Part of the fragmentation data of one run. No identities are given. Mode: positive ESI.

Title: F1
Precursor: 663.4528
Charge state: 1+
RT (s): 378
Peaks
(57.071,2512)
(327.078,4104)
(383.140,5186)
(439.203,6519)
(495.265,10000)
(551.328,3623)
(607.390,798)

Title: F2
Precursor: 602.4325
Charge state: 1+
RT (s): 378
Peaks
(57.071,1465)
(74.097,10000)
(305.093,543)
(361.155,972)
(417.219,2107)
(473.281,908)
(529.340,481)

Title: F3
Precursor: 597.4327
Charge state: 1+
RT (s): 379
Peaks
(78.067,494)
(169.163,491)
(203.166,572)
(207.188,510)
(264.021,591)
(303.330,706)
(597.432,10000)

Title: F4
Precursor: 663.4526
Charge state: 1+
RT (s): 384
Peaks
(57.070,2133)
(327.078,3159)
(383.140,4778)
(439.203,6401)
(495.265,10000)
(551.328,4070)
(607.386,876)

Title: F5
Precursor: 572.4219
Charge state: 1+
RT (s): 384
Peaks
(57.070,1255)
(74.097,10000)
(331.145,810)
(387.208,1512)
(443.270,2993)
(499.333,837)

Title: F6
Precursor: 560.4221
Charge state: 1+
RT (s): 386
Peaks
(57.071,1172)
(74.097,10000)
(263.082,655)
(319.145,1411)
(375.208,3054)
(431.271,1334)
(487.333,549)

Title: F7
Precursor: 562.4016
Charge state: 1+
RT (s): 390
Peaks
(57.071,1411)
(74.097,10000)
(219.134,833)
(377.187,1326)
(433.249,3359)
(489.313,1564)

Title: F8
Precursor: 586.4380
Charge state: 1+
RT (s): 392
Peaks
(57.070,1478)
(74.097,10000)
(289.097,763)
(303.328,415)
(345.161,1614)
(401.223,3530)
(457.287,2798)
(513.345,862)

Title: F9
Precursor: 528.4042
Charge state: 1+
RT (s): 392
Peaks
(57.070,2404)
(74.097,10000)
(220.117,533)
(220.142,493)
(237.091,626)
(293.153,705)
(349.215,1337)
(353.209,2076)
(360.179,640)
(367.228,1179)
(368.234,2360)
(416.241,894)
(472.307,1649)

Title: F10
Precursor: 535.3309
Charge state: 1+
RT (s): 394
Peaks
(74.097,441)
(146.980,506)
(154.849,504)
(156.935,518)
(176.149,450)
(218.830,1207)
(218.857,1965)
(303.321,680)
(433.690,455)
(535.330,10000)

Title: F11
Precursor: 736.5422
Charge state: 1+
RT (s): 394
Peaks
(57.071,1396)
(74.097,10000)
(383.140,486)
(439.204,693)
(495.266,1005)
(551.328,537)

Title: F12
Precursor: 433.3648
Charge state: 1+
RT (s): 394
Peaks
(71.086,623)
(83.011,1142)
(362.223,567)
(373.344,633)
(433.364,10000)

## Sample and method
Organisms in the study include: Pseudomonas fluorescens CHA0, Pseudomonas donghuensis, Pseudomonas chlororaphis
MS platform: Q Exactive HF
Preparation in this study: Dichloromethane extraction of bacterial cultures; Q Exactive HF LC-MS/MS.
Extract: dichloromethane
Project: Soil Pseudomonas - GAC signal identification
